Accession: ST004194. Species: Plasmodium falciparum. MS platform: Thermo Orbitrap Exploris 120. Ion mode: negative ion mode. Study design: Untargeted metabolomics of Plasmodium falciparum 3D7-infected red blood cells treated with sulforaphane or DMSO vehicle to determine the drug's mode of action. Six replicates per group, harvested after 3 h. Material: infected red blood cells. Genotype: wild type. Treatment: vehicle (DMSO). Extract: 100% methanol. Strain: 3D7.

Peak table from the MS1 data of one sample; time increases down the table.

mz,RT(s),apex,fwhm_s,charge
599.399,1070,7.1e4,8,-
178.067,1071,4.0e5,11,2
261.137,1071,3.8e5,11,1
399.188,1071,3.5e5,15,1
703.432,1071,2.5e5,9,1
623.333,1071,2.4e5,8,-
835.534,1071,1.3e5,19,-
206.155,1071,1.3e5,19,-
306.077,1071,1.1e5,16,-
565.273,1071,9.7e4,6,-
531.334,1071,9.0e4,9,-
646.394,1071,8.4e4,6,1
186.073,1071,7.9e4,7,-
144.965,1072,6.0e5,7,-
96.970,1072,3.5e5,23,-
810.529,1072,3.3e5,30,1
786.529,1072,3.3e5,18,-
171.139,1072,2.6e5,24,-
176.936,1072,1.7e5,24,-
207.139,1072,1.5e5,35,-
760.514,1072,1.5e5,19,-
276.932,1072,1.4e5,20,-
714.477,1072,1.1e5,15,-
193.080,1072,1.1e5,10,-
93.020,1072,9.1e4,7,-
453.146,1072,7.6e4,9,-
837.509,1072,7.4e4,9,-
87.617,1072,6.6e4,5,-
290.176,1072,6.2e4,9,-
863.566,1073,5.0e5,23,1
465.165,1073,4.3e5,13,-
336.898,1073,2.4e5,19,1
479.180,1073,2.1e5,14,-
838.560,1073,1.1e5,15,-
121.041,1073,9.6e4,26,-
715.471,1073,8.9e4,15,-
103.040,1073,8.0e4,32,-
545.400,1073,6.6e4,6,-
971.681,1073,6.3e4,7,-
549.306,1074,6.1e5,17,-
495.323,1074,4.1e5,22,1
627.283,1074,1.4e5,12,-
225.168,1074,1.0e5,7,-
124.040,1074,7.4e4,102,-
294.982,1074,7.2e4,6,-
661.421,1074,7.1e4,8,-
543.143,1074,6.1e4,13,-
199.090,1075,5.9e5,16,2
277.145,1075,2.2e5,12,-
198.954,1075,1.2e5,21,-
714.509,1075,1.2e5,7,-
473.311,1075,9.1e4,15,-
244.985,1075,8.8e4,13,-
257.176,1075,8.0e4,13,-
853.451,1075,7.5e4,12,-
837.547,1075,7.4e4,11,-
750.544,1075,6.6e4,8,-
489.313,1075,6.0e4,11,-
111.020,1075,5.9e4,15,-
76.970,1075,6.4e5,12,-
95.980,1075,3.9e5,13,-
96.977,1075,2.6e5,12,-
224.166,1075,1.5e5,9,-
889.588,1075,1.1e5,5,-
335.902,1075,8.5e4,7,-
93.034,1075,7.9e4,16,-
154.087,1075,7.8e4,5,-
328.156,1075,7.7e4,10,-
773.514,1075,6.9e4,5,-
227.166,1075,6.8e4,9,-
580.284,1076,3.1e5,11,1
531.255,1076,2.9e5,14,1
267.109,1076,1.9e5,30,-
194.869,1076,1.2e5,7,-
463.249,1076,1.2e5,14,-
535.290,1076,1.2e5,10,-
746.402,1076,1.1e5,9,-
279.190,1076,1.1e5,4,-
258.921,1076,1.0e5,12,-
452.152,1076,9.2e4,14,-
579.241,1076,8.3e4,14,-
391.296,1077,2.0e5,14,-
159.085,1077,1.7e5,14,-
246.150,1077,1.6e5,13,-
341.281,1077,1.4e5,9,-
185.155,1077,1.2e5,22,-
355.187,1077,9.7e4,10,-
666.339,1077,9.3e4,7,-
230.986,1077,7.8e4,12,-
255.197,1077,6.6e4,10,-
597.301,1078,3.0e5,6,-
288.157,1078,2.9e5,14,-
168.050,1078,1.3e5,11,-
169.850,1078,8.7e4,7,-
444.199,1078,7.2e4,9,-
462.246,1079,4.9e5,10,-
82.279,1079,1.9e5,7,-
776.477,1079,1.6e5,30,-
619.394,1079,1.1e5,16,-
137.024,1079,1.0e5,12,-
655.321,1079,1.0e5,15,-
777.521,1079,8.1e4,11,-
382.206,1079,8.0e4,10,-
294.065,1079,6.5e4,6,-
122.025,1079,6.2e4,35,-
293.206,1080,2.4e5,7,-
277.194,1080,1.4e5,4,-
849.563,1080,1.1e5,7,-
333.207,1080,8.3e4,22,-
81.281,1080,7.6e4,6,-
90.010,1081,1.9e5,18,-
253.144,1081,1.7e5,35,-
207.150,1081,1.4e5,16,-
78.959,1081,1.1e5,9,-
143.071,1081,8.0e4,8,-
138.020,1082,3.9e5,15,-
849.605,1082,1.0e5,6,-
451.301,1082,9.9e4,11,-
662.417,1082,8.7e4,14,-
251.148,1082,7.0e4,7,-
82.279,1083,2.7e5,4,-
373.275,1083,1.9e5,23,-
757.517,1083,1.4e5,6,-
223.028,1083,1.4e5,11,-
812.543,1083,1.2e5,12,-
230.155,1084,3.6e5,15,-
482.329,1084,1.9e5,18,-
168.030,1084,1.9e5,16,-
729.562,1084,1.8e5,13,-
144.962,1084,1.2e5,10,-
775.474,1085,4.2e5,27,-
227.209,1085,2.6e5,12,-
292.192,1085,2.4e5,26,-
382.206,1085,1.4e5,15,-
876.689,1085,1.1e5,7,-
431.280,1085,8.6e4,7,-
264.132,1085,8.3e4,6,-
243.197,1086,1.8e5,16,-
215.838,1086,1.8e5,11,-
218.828,1086,1.3e5,6,-
391.297,1086,1.3e5,11,-
997.735,1086,1.2e5,10,-
806.539,1086,1.1e5,13,-
794.556,1086,8.9e4,5,-
222.158,1086,8.4e4,26,-
738.514,1086,3.8e5,15,-
570.383,1086,3.5e5,7,-
451.308,1086,3.3e5,17,-
729.560,1086,2.6e5,11,-
236.129,1086,2.2e5,23,-
361.260,1086,1.9e5,30,-
91.040,1086,1.7e5,179,-
709.371,1086,1.6e5,18,-
518.372,1087,6.0e5,17,-
512.345,1087,5.3e5,16,-
367.224,1087,5.1e5,20,1
971.710,1087,4.7e5,17,1
213.161,1087,2.7e5,22,-
888.586,1087,2.2e5,32,-
239.067,1087,1.7e5,7,-
299.202,1087,1.4e5,15,-
584.399,1087,1.3e5,20,-
187.098,1087,1.1e5,8,-
309.174,1088,6.8e5,16,-
75.390,1088,6.6e5,20,-
271.228,1088,6.6e5,14,-
632.173,1088,6.3e5,26,1
250.145,1088,6.2e5,16,-
263.129,1088,6.2e5,16,-
213.186,1088,5.8e5,7,-
241.217,1088,5.8e5,20,1
691.458,1088,5.7e5,11,1
717.527,1088,5.7e5,31,-
82.727,1088,5.4e5,22,-
84.173,1088,5.4e5,25,-
207.865,1088,5.3e5,5,-
82.279,1088,4.4e5,16,-
79.957,1088,4.0e5,6,-
269.249,1088,4.0e5,22,-
761.511,1088,4.0e5,23,1
496.307,1088,3.2e5,13,1
297.153,1088,3.1e5,13,-
695.507,1088,3.0e5,12,-
787.533,1088,2.5e5,19,-
844.559,1088,2.5e5,26,1
313.239,1088,2.5e5,9,-
196.984,1088,2.5e5,16,-
329.288,1088,2.4e5,6,-
659.395,1088,2.3e5,7,-
481.332,1088,2.3e5,6,-
397.226,1088,2.3e5,7,-
295.228,1088,2.2e5,10,-
321.211,1088,2.1e5,16,-
275.169,1088,1.8e5,8,-
289.184,1088,1.6e5,15,-
701.512,1088,1.6e5,15,-
325.184,1088,1.5e5,17,-
81.281,1088,1.3e5,5,-
79.958,1088,1.3e5,15,-
545.399,1088,1.3e5,19,-
